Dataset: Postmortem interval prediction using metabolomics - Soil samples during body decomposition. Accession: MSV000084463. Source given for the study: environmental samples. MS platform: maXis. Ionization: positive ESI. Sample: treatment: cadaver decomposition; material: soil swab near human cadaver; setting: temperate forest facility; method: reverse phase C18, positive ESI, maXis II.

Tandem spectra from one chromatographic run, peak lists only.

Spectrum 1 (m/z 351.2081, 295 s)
107.0802; 13
121.0979; 12
151.1122; 19
160.9909; 14
165.0871; 13
168.0662; 12
176.1465; 17
211.1320; 12
225.1617; 13
245.0784; 12
265.1893; 13
276.2041; 13
349.2026; 44
351.2055; 100

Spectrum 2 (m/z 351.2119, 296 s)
150.0474; 12
201.1635; 10
211.0930; 10
233.0796; 12
240.1449; 10
245.1428; 11
291.1953; 14
291.2791; 15
315.1785; 11
317.1906; 11
334.1793; 16
349.1896; 18
349.2409; 10
351.2103; 100

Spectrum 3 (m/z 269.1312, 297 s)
155.1088; 12
158.8705; 5
175.1149; 15
209.1548; 9
233.2084; 15
251.1585; 10
251.1982; 17
251.2403; 15
252.0579; 11
267.0766; 7
267.0907; 11
267.1621; 22
269.1303; 100

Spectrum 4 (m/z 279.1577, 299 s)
133.0674; 11
135.1160; 20
141.1304; 13
159.1174; 13
163.0801; 15
173.1174; 14
178.0656; 9
207.0493; 5
218.1135; 10
240.0853; 10
243.2026; 20
249.0994; 19
277.1709; 15
279.1562; 100

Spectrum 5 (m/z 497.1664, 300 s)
105.0361; 14
197.0756; 14
205.0874; 16
241.1642; 13
261.0737; 19
261.1049; 35
262.1272; 13
278.0754; 19
289.1095; 20
319.1676; 13
337.1008; 41
395.1589; 14
495.2945; 30
497.1678; 100

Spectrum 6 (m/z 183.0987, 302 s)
97.0685; 11
125.0665; 8
159.9619; 6
165.0927; 11
167.0167; 12
183.0952; 100

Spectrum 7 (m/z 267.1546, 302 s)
141.0942; 9
165.1237; 5
183.0920; 15
249.1300; 14
249.1505; 21
249.2058; 17
257.0793; 23
265.0923; 4
267.1559; 100

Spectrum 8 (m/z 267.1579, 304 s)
97.8773; 8
109.1023; 10
177.1263; 12
209.1548; 5
220.1593; 10
221.0978; 8
221.1653; 8
223.2081; 9
249.1751; 4
251.1032; 10
261.0662; 10
265.1300; 5
265.2046; 9
267.1554; 100

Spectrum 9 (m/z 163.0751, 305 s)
105.0346; 37
163.0751; 100

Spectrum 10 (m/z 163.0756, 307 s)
105.0351; 100
106.0397; 17
122.9474; 10
163.0721; 94

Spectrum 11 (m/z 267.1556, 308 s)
93.0705; 9
125.0971; 18
205.1942; 13
209.1913; 9
244.9787; 14
249.1447; 27
249.1836; 18
251.1886; 12
265.2445; 11
267.1555; 100

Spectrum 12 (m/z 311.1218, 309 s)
149.0930; 9
169.1264; 9
179.0728; 9
259.1968; 11
277.2109; 22
291.1827; 10
292.2171; 21
293.2118; 21
294.1862; 17
295.2266; 25
309.1190; 9
309.1557; 12
309.2041; 16
311.1234; 100
